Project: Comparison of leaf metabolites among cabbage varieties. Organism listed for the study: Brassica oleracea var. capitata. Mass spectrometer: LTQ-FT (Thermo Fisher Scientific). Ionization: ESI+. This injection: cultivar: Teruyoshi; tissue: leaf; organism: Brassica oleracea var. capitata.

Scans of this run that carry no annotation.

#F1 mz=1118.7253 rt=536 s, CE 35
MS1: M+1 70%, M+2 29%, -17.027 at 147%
Strong [25-100%]: [1098.2477]

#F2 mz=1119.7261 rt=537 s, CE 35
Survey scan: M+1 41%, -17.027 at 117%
Strong [25-100%]: [722.7570]

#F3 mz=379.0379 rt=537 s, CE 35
Strong [25-100%]: [310.0438,311.0921]

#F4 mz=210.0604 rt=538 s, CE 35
Strong [25-100%]: [192.9185]
Weak [0-25%]: [175.0580]

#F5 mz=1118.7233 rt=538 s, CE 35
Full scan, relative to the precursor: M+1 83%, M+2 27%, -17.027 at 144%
Strong [25-100%]: [610.5554]

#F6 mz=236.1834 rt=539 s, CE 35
Strong [25-100%]: [159.1408,172.2051,180.0174,194.9503,203.8423,218.0119,221.0973]
Weak [0-25%]: [200.0563,207.1776,208.0567]

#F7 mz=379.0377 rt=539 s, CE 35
Strong [25-100%]: [310.0054,310.9915]

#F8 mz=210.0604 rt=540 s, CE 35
Strong [25-100%]: [192.9175]
Weak [0-25%]: [175.0431]

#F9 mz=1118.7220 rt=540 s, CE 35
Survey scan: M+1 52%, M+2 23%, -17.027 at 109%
Strong [25-100%]: [668.2321]

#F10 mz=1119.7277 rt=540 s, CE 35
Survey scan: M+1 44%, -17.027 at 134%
Strong [25-100%]: [828.5427,891.5608]

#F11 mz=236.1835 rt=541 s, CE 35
Strong [25-100%]: [86.1017,87.0854]

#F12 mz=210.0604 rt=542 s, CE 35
Strong [25-100%]: [192.9084]
Weak [0-25%]: [175.0201]
